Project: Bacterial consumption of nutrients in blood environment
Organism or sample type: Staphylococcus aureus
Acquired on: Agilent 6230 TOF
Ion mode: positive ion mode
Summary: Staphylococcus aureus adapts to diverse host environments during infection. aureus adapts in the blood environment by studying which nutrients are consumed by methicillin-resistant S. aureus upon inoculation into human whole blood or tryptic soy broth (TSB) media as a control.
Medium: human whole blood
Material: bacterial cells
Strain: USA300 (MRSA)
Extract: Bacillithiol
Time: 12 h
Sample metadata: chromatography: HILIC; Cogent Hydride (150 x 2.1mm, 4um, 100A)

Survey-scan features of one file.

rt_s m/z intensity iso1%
74 206.148 1.4e4 -
74 192.171 1.3e4 -
75 210.117 4.3e4 -
75 193.100 2.9e4 -
75 250.119 1.8e4 -
75 281.166 1.8e4 -
75 187.225 1.6e4 -
75 679.452 1.5e4 -
75 110.060 1.3e4 -
76 456.109 3.2e4 -
76 378.203 3.2e4 -
76 312.234 2.6e4 -
76 400.131 2.5e4 -
76 197.117 2.5e4 -
76 239.157 2.5e4 -
76 310.194 2.2e4 -
76 305.168 2.1e4 -
76 140.032 1.5e4 -
76 252.977 1.5e4 -
76 123.015 1.5e4 -
76 727.466 1.2e4 -
76 288.223 1.2e4 -
77 175.113 4.0e4 -
77 199.135 4.0e4 -
77 224.189 3.2e4 -
77 157.127 3.0e4 -
77 250.059 2.2e4 -
77 227.171 2.1e4 -
77 291.097 1.8e4 -
77 405.126 1.5e4 -
77 233.088 1.1e4 -
78 177.149 4.1e4 -
78 200.102 3.2e4 -
78 271.166 2.7e4 -
78 289.228 2.5e4 -
78 165.136 2.3e4 -
78 551.218 2.1e4 -
78 402.357 2.1e4 -
78 280.154 2.1e4 -
78 185.115 2.0e4 -
78 239.226 2.0e4 -
78 164.138 1.9e4 -
78 87.046 1.8e4 -
78 104.103 1.7e4 -
78 228.268 1.2e4 -
79 70.066 3.0e4 -
79 161.133 2.9e4 -
79 71.050 2.4e4 -
79 128.111 2.3e4 -
79 99.082 2.2e4 -
79 53.003 2.0e4 -
79 230.152 1.8e4 -
79 467.163 1.7e4 -
79 98.093 1.7e4 -
79 249.176 1.5e4 -
79 182.123 1.4e4 -
79 153.135 1.2e4 -
79 299.309 1.1e4 -
79 527.854 1.1e4 -
80 401.199 4.8e4 -
80 90.059 3.7e4 -
80 152.144 3.5e4 -
80 539.376 2.6e4 -
80 515.417 2.4e4 42
80 306.103 2.3e4 -
80 660.309 1.9e4 -
80 175.168 1.8e4 -
80 411.194 1.7e4 -
80 399.249 1.6e4 -
80 410.193 1.6e4 -
80 90.087 1.6e4 -
80 177.053 1.5e4 -
80 483.158 1.4e4 -
80 645.568 1.2e4 -
80 1084.466 1.0e4 -
81 541.397 3.8e4 36
81 701.404 2.3e4 -
81 558.428 1.9e4 -
81 168.080 1.6e4 -
81 326.125 1.2e4 -
81 238.998 1.0e4 -
81 423.295 9.2e3 -
82 500.383 3.7e4 -
82 575.492 3.5e4 -
82 406.333 3.4e4 -
82 422.307 2.8e4 -
82 258.084 2.7e4 -
82 560.521 2.1e4 -
82 193.045 2.0e4 -
82 424.290 1.8e4 -
82 405.120 1.3e4 -
82 256.287 1.1e4 -
82 631.476 1.1e4 -
83 299.087 3.9e4 -
83 464.279 2.1e4 -
83 341.019 1.3e4 -
84 783.179 4.9e4 52
84 688.117 4.1e4 40
84 326.259 2.6e4 -
84 310.232 2.5e4 -
84 287.229 2.4e4 -
84 286.160 1.7e4 -
85 879.642 2.5e4 64
85 394.269 2.1e4 -
85 712.097 1.4e4 -
86 1024.352 1.6e4 68
86 280.265 1.3e4 -
86 244.194 9.5e3 -
86 241.112 9.1e3 -
87 134.080 4.2e4 -
87 666.689 3.5e4 49
87 144.117 2.2e4 -
87 228.199 2.2e4 -
87 835.287 1.9e4 50
87 968.290 1.4e4 -
87 540.335 1.4e4 -
87 515.427 1.4e4 -
87 86.061 1.3e4 -
87 713.095 1.2e4 -
87 884.270 1.1e4 -
87 590.459 9.3e3 -
88 183.085 2.8e4 -
88 199.181 2.8e4 -
88 769.167 2.8e4 -
88 216.197 2.1e4 -
88 429.321 2.0e4 -
88 539.357 2.0e4 -
88 218.153 1.7e4 -
88 444.344 1.5e4 -
88 473.345 1.5e4 -
88 497.296 1.4e4 -
88 837.342 1.2e4 -
89 179.095 3.6e4 -
89 458.381 1.9e4 -
89 76.045 1.7e4 -
89 640.587 1.6e4 -
89 479.308 1.5e4 -
89 881.282 1.5e4 -
89 380.342 1.3e4 -
89 457.349 1.3e4 -
89 570.458 1.0e4 -
89 401.127 1.0e4 -
90 212.147 4.7e4 -
90 115.114 2.9e4 -
90 198.135 2.6e4 -
90 621.419 2.2e4 -
90 579.359 2.1e4 -
90 564.377 1.9e4 -
90 152.077 1.6e4 -
90 501.383 1.6e4 -
90 459.325 1.4e4 -
90 503.342 1.3e4 -
90 591.399 1.2e4 -
90 561.393 1.1e4 -
90 563.271 1.0e4 -
91 402.357 2.4e4 -
91 366.064 2.3e4 -
91 200.239 1.7e4 -
91 141.133 1.6e4 -
91 527.854 1.3e4 -
91 341.235 1.1e4 -
91 418.267 1.1e4 -
92 953.510 4.9e4 60
92 467.117 4.7e4 -
92 842.277 4.6e4 58
92 858.299 4.4e4 60
92 347.189 4.4e4 -
92 736.141 4.3e4 40
92 796.242 4.1e4 -
92 812.299 3.5e4 60
92 785.252 3.1e4 -
92 262.183 3.1e4 -
92 319.171 2.9e4 -
92 800.298 2.8e4 -
92 87.086 2.7e4 -
92 786.269 2.7e4 -
92 270.319 2.7e4 -
92 289.146 2.7e4 -
92 218.107 2.6e4 -
92 1074.469 2.4e4 68
92 204.090 2.3e4 -
92 288.291 2.0e4 -
92 202.114 1.9e4 -
92 296.141 1.8e4 -
92 574.127 1.7e4 -
92 815.699 1.6e4 -
92 813.683 1.5e4 -
92 191.113 1.5e4 -
92 496.418 1.5e4 -
92 56.050 1.1e4 -
92 142.117 1.1e4 -
92 222.130 1.1e4 -
93 214.256 3.6e4 -
93 490.324 3.5e4 38
93 438.382 2.5e4 -
93 824.308 2.3e4 -
93 231.104 2.0e4 -
93 571.485 1.8e4 -
93 190.960 1.8e4 -
93 310.981 1.8e4 -
93 513.501 1.7e4 -
93 752.114 1.7e4 -
93 233.068 1.5e4 -
93 196.099 1.4e4 -
93 493.020 1.2e4 -
93 226.174 1.1e4 -
94 644.567 4.7e4 42
94 148.062 3.4e4 -
94 190.055 3.3e4 -
94 649.156 3.1e4 -
94 712.158 2.9e4 -
94 228.032 2.8e4 -
94 454.392 2.7e4 -
94 486.112 2.3e4 -
94 181.143 2.3e4 -
94 784.298 2.2e4 -
94 413.050 2.1e4 -
94 784.208 2.1e4 -
94 298.350 2.0e4 -
94 220.126 2.0e4 -
94 304.302 1.9e4 -
94 430.382 1.7e4 -
94 506.480 1.6e4 -
94 284.319 1.6e4 -
94 228.269 1.5e4 -
94 230.112 1.5e4 -
94 445.085 1.4e4 -
94 146.026 1.3e4 -
94 884.273 1.1e4 -
94 235.206 1.1e4 -
95 286.278 4.0e4 -
95 452.378 3.9e4 -
95 412.049 3.7e4 -
95 476.377 3.3e4 -
95 108.082 3.2e4 -
95 474.360 2.9e4 -
95 128.107 2.7e4 -
95 280.147 2.5e4 -
95 182.192 2.4e4 -
95 314.307 2.4e4 -
95 242.287 2.1e4 -
95 230.250 1.8e4 -
95 180.144 1.8e4 -
95 312.365 1.8e4 -
95 166.103 1.6e4 -
95 164.140 1.6e4 -
95 144.173 1.6e4 -
95 475.105 1.5e4 -
95 473.348 1.2e4 -
95 430.049 9.3e3 -
95 614.940 9.2e3 -
95 551.080 9.1e3 -
95 252.073 8.7e3 -
95 414.046 8.5e3 -
96 549.083 4.6e4 -
96 139.121 4.4e4 -
96 55.029 4.4e4 -
96 136.112 3.3e4 -
96 354.988 3.1e4 -
96 150.127 2.7e4 -
96 326.956 2.4e4 -
96 308.134 1.9e4 -
96 165.141 1.9e4 -
96 91.075 1.4e4 -
96 660.311 1.1e4 -
96 398.334 1.1e4 -
96 115.050 9.9e3 -
96 386.322 7.7e3 -
97 358.984 4.7e4 -
97 512.137 9.0e3 -
98 238.158 4.6e4 -
98 198.131 4.4e4 -
98 187.042 4.4e4 -
98 93.091 3.3e4 -
98 360.982 3.2e4 -
98 174.148 2.8e4 -
98 205.089 1.8e4 -
98 92.071 1.5e4 -
98 497.309 1.4e4 -
98 100.988 1.4e4 -
98 256.907 1.2e4 -
98 458.072 1.1e4 -
98 619.440 8.4e3 -
99 131.962 4.3e4 -
99 236.119 4.0e4 -
99 158.096 2.5e4 -
99 133.960 1.9e4 -
99 201.117 1.9e4 -
99 456.074 1.6e4 -
99 419.042 1.6e4 -
99 515.416 1.5e4 -
99 836.543 1.1e4 -
99 239.154 1.0e4 -
99 186.010 1.0e4 -
99 572.393 8.8e3 -
99 296.160 8.7e3 -
99 355.225 8.3e3 -
99 424.102 7.9e3 -
99 664.460 7.9e3 -
100 215.174 3.1e4 -
100 218.157 2.2e4 -
100 391.291 2.1e4 -
100 365.171 2.1e4 -
100 237.151 1.5e4 -
100 125.081 1.2e4 -
100 575.415 1.2e4 -
100 259.176 1.0e4 -
100 207.168 9.3e3 -
100 488.364 8.3e3 -
100 392.286 8.0e3 -
101 812.543 3.5e4 48
101 144.118 2.4e4 -
101 76.046 1.6e4 -
101 151.124 1.3e4 -
101 520.441 1.2e4 -
101 457.353 1.2e4 -
101 372.311 9.5e3 -
101 142.108 9.2e3 -
102 148.099 4.8e4 -
102 112.999 4.5e4 -
102 516.248 4.1e4 -
102 132.133 4.0e4 -
102 137.108 1.7e4 -
102 138.092 1.3e4 -
102 517.369 1.0e4 -
102 479.008 9.4e3 -
102 310.208 8.2e3 -
103 468.112 3.5e4 -
103 153.042 2.7e4 -
103 478.313 2.3e4 -
103 788.524 1.2e4 -
103 304.973 1.1e4 -
103 319.146 9.3e3 -
103 340.347 8.6e3 -
103 241.116 8.3e3 -
104 297.062 4.4e4 -
104 189.090 3.6e4 -
104 219.103 3.2e4 -
104 1087.006 2.4e4 33
104 305.172 1.9e4 -
104 206.140 1.7e4 -
104 462.218 1.3e4 -
104 279.214 1.2e4 -
104 256.090 1.1e4 -
104 353.990 1.0e4 -
104 470.109 1.0e4 -
104 587.277 1.0e4 -
104 774.543 9.6e3 -
104 319.243 9.5e3 -
104 288.998 9.2e3 -
104 170.113 8.8e3 -
104 459.388 8.2e3 -
105 267.016 4.4e4 -
105 537.538 4.3e4 -
105 210.066 4.0e4 -
105 460.336 3.1e4 36
105 183.083 2.7e4 -
105 175.074 1.8e4 -
105 204.090 1.6e4 -
105 790.541 1.4e4 51
105 313.061 1.1e4 -
105 299.062 1.1e4 -
105 361.150 1.0e4 -
105 295.217 9.3e3 -
105 397.227 9.1e3 -
106 378.196 4.4e4 -
106 455.218 3.5e4 30
106 228.191 3.2e4 -
106 748.527 1.5e4 54
106 364.994 1.3e4 -
106 526.432 1.2e4 -
106 570.457 1.0e4 -
106 239.146 1.0e4 -
106 218.103 9.5e3 -
106 465.378 9.2e3 -
106 524.380 7.8e3 -
107 764.523 4.3e4 48
107 750.542 4.3e4 48
107 776.555 1.4e4 59
107 363.309 1.1e4 -
107 407.337 9.1e3 -
107 556.279 8.8e3 -
108 614.134 2.3e4 -
108 489.212 1.5e4 -
108 624.340 1.1e4 40
108 744.344 9.4e3 -
108 295.210 9.0e3 -
108 869.192 8.5e3 -
109 399.120 4.7e4 -
109 285.083 4.6e4 -
109 330.059 4.0e4 -
109 377.324 3.1e4 31
109 242.150 2.7e4 -
109 538.334 1.7e4 -
109 670.197 1.7e4 37
109 616.132 1.6e4 34
109 427.183 1.5e4 -
109 249.057 1.5e4 -
109 385.341 1.1e4 -
109 293.105 1.0e4 -
